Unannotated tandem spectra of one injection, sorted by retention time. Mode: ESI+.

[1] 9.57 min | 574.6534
M/Z	RelativeIntensity
546.365	1.00
433.296	0.42
547.375	0.32
434.316	0.10
447.334	0.10
460.297	0.07
334.238	0.05
548.333	0.04
347.263	0.04
435.315	0.04

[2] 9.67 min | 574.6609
M/Z	RelativeIntensity
546.350	1.00
547.371	0.33
433.309	0.30
434.241	0.10
460.340	0.09
447.263	0.08
461.330	0.07
556.215	0.05
548.383	0.05
555.282	0.04

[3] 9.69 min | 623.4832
M/Z	RelativeIntensity
569.161	1.00
423.143	0.88
495.210	0.63
551.164	0.43
441.168	0.18
477.116	0.15
477.279	0.11
570.233	0.11
591.428	0.11
424.144	0.10

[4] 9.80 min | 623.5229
M/Z	RelativeIntensity
423.229	1.00
551.152	0.65
456.400	0.57
569.185	0.55
605.186	0.50
621.350	0.45
419.224	0.43
604.146	0.40
495.220	0.37
369.104	0.36

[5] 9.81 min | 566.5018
M/Z	RelativeIntensity
453.285	1.00
538.379	0.46
521.340	0.34
425.371	0.24
340.268	0.20
454.272	0.20
539.344	0.13
522.307	0.10
408.329	0.10
426.339	0.08

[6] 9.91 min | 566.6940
M/Z	RelativeIntensity
453.229	1.00
538.353	0.57
340.165	0.33
425.342	0.33
521.357	0.32
454.264	0.30
539.297	0.11
522.373	0.10
463.228	0.07
227.186	0.07

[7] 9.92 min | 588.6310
M/Z	RelativeIntensity
560.355	1.00
447.295	0.36
561.411	0.31
448.328	0.10
474.366	0.09
334.179	0.05
562.384	0.05
475.310	0.04
503.292	0.04
361.130	0.04

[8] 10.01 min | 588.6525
M/Z	RelativeIntensity
560.390	1.00
447.358	0.40
561.384	0.35
448.311	0.13
474.338	0.09
475.337	0.07
334.257	0.06
562.357	0.05
390.226	0.05
570.340	0.04

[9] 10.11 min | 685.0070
M/Z	RelativeIntensity
665.360	1.00
528.119	0.44
390.859	0.43
499.224	0.36
269.089	0.34
391.351	0.29
426.306	0.28
392.428	0.27
371.183	0.25
498.141	0.23

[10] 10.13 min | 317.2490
M/Z	RelativeIntensity
297.204	1.00
296.327	0.40
279.105	0.15
252.178	0.14
298.712	0.11
296.779	0.10
261.085	0.09
258.147	0.08
257.116	0.07
225.959	0.07

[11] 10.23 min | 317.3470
M/Z	RelativeIntensity
297.331	1.00
299.160	0.14
219.115	0.09
269.299	0.06
315.214	0.04
298.121	0.04
153.147	0.04
207.147	0.04
112.085	0.03
209.240	0.03

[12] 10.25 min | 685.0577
M/Z	RelativeIntensity
666.323	1.00
603.272	0.48
665.310	0.33
667.320	0.30
599.235	0.28
604.239	0.26
668.353	0.25
605.242	0.18
514.388	0.18
371.093	0.15

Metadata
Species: Fungi
Acquired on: amaZon X
Preparation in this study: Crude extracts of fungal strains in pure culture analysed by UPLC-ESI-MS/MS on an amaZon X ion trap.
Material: crude extract of pure fungal culture
Method: UPLC-ESI-MS/MS, amaZon X
Setting: root endosphere isolate
Dataset: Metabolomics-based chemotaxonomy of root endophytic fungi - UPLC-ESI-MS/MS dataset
